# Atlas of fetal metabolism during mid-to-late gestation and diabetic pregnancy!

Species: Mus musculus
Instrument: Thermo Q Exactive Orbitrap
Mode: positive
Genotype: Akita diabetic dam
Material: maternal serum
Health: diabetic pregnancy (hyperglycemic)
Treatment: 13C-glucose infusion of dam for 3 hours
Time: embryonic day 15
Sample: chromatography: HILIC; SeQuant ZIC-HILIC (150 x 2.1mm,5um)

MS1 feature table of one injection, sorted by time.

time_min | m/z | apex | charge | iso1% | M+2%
0.18 | 167.1538 | 3.2e4 | - | - | -
0.41 | 359.1205 | 5.6e3 | - | - | -
0.41 | 129.0907 | 4.5e3 | - | - | -
0.46 | 142.9476 | 5.2e3 | - | - | -
0.46 | 327.0766 | 4.1e3 | - | - | -
0.46 | 242.1742 | 3.7e3 | - | - | -
0.52 | 238.1540 | 4.7e3 | - | - | -
0.52 | 227.1630 | 4.2e3 | - | - | -
0.58 | 212.1737 | 3.4e4 | - | - | -
0.58 | 147.0799 | 4.7e3 | - | - | -
0.58 | 212.1196 | 4.7e3 | - | - | -
0.58 | 344.8905 | 3.9e3 | - | - | -
0.63 | 212.0108 | 4.6e4 | - | - | -
0.63 | 212.0630 | 4.4e4 | - | - | -
0.63 | 171.1195 | 7.7e3 | - | - | -
0.69 | 339.6195 | 6.3e3 | - | - | -
0.69 | 452.3922 | 4.0e3 | - | - | -
0.75 | 134.0807 | 4.7e3 | - | - | -
0.75 | 460.0329 | 4.6e3 | - | - | -
0.75 | 247.2258 | 4.3e3 | - | - | -
0.75 | 315.2517 | 4.3e3 | - | - | -
0.81 | 233.9818 | 5.8e3 | - | - | -
0.86 | 243.1365 | 5.7e3 | - | - | -
0.86 | 288.1429 | 5.7e3 | - | - | -
0.86 | 139.0749 | 5.2e3 | - | - | -
0.86 | 299.2566 | 4.4e3 | - | - | -
0.86 | 319.1650 | 4.0e3 | - | - | -
0.92 | 212.1371 | 1.8e4 | - | - | -
0.92 | 135.1164 | 5.0e3 | - | - | -
0.92 | 204.0858 | 4.9e3 | - | - | -
0.92 | 209.1529 | 4.9e3 | - | - | -
0.92 | 204.1590 | 4.8e3 | - | - | -
0.92 | 119.0853 | 4.7e3 | - | - | -
0.92 | 160.9008 | 4.5e3 | - | - | -
0.92 | 415.0297 | 4.4e3 | - | - | -
0.98 | 76.0397 | 5.9e3 | - | - | -
0.98 | 382.0386 | 5.7e3 | - | - | -
0.98 | 216.1951 | 5.2e3 | - | - | -
0.98 | 218.1014 | 4.7e3 | - | - | -
0.98 | 239.1480 | 4.7e3 | - | - | -
1.03 | 313.9819 | 5.7e3 | - | - | -
1.03 | 210.0714 | 5.0e3 | - | - | -
1.03 | 150.0757 | 5.0e3 | - | - | -
1.03 | 220.1768 | 4.8e3 | - | - | -
1.03 | 104.0743 | 4.8e3 | - | - | -
1.03 | 149.0593 | 4.5e3 | - | - | -
1.09 | 212.1286 | 6.2e4 | 1 | 7 | -
1.09 | 342.2007 | 1.8e4 | - | - | -
1.09 | 391.9588 | 9.4e3 | - | - | -
1.09 | 212.1180 | 8.4e3 | - | - | -
1.09 | 424.1836 | 4.6e3 | - | - | -
1.09 | 538.0101 | 4.0e3 | - | - | -
1.15 | 201.1844 | 5.9e3 | - | - | -
1.15 | 627.1128 | 5.5e3 | - | - | -
1.15 | 236.0804 | 5.0e3 | - | - | -
1.15 | 295.1641 | 5.0e3 | - | - | -
1.15 | 359.1205 | 4.3e3 | - | - | -
1.15 | 127.0751 | 4.2e3 | - | - | -
1.20 | 212.1767 | 5.6e4 | - | - | -
1.20 | 202.0678 | 8.4e3 | - | - | -
1.42 | 126.0789 | 3.5e5 | - | - | -
1.42 | 288.9381 | 3.3e5 | - | - | -
1.42 | 430.5269 | 2.1e5 | - | - | -
1.47 | 391.7440 | 3.5e5 | - | - | -
1.47 | 832.5814 | 3.4e5 | - | - | -
1.47 | 801.5497 | 3.4e5 | - | - | -
1.47 | 290.5899 | 3.1e5 | - | - | -
1.47 | 405.7746 | 3.0e5 | - | - | -
1.47 | 498.8028 | 2.3e5 | - | - | -
1.47 | 412.3040 | 2.1e5 | - | - | -
1.52 | 89.6178 | 3.4e5 | - | - | -
1.52 | 419.7732 | 3.3e5 | - | - | -
1.52 | 856.5670 | 3.2e5 | - | - | -
1.52 | 102.0630 | 3.0e5 | - | - | -
1.52 | 391.2830 | 2.7e5 | - | - | -
1.52 | 483.3756 | 2.6e5 | - | - | -
1.52 | 304.2467 | 2.6e5 | - | - | -
1.56 | 504.0297 | 3.5e5 | - | - | -
1.56 | 478.9730 | 3.2e5 | - | - | -
1.56 | 394.3511 | 3.2e5 | - | - | -
1.56 | 354.3353 | 2.7e5 | - | - | -
1.56 | 650.4362 | 2.1e5 | - | - | -
1.61 | 163.1475 | 3.5e5 | - | - | -
1.61 | 165.1633 | 3.5e5 | - | - | -
1.61 | 404.2966 | 3.4e5 | - | - | -
1.61 | 449.1471 | 3.4e5 | - | - | -
1.61 | 589.5641 | 3.3e5 | - | - | -
1.61 | 193.1219 | 3.2e5 | - | - | -
1.61 | 140.8856 | 2.9e5 | - | - | -
1.65 | 502.2908 | 3.4e5 | - | - | -
1.65 | 627.5283 | 3.4e5 | - | - | -
1.65 | 319.2735 | 3.3e5 | - | - | -
1.65 | 348.2001 | 3.1e5 | - | - | -
1.65 | 179.1788 | 3.0e5 | - | - | -
1.65 | 625.5128 | 2.8e5 | - | - | -
1.65 | 399.1422 | 2.7e5 | - | - | -
1.65 | 444.3304 | 2.4e5 | - | - | -
1.65 | 526.4298 | 2.2e5 | - | - | -
1.70 | 313.2835 | 3.5e5 | - | - | -
1.70 | 467.3566 | 3.3e5 | - | - | -
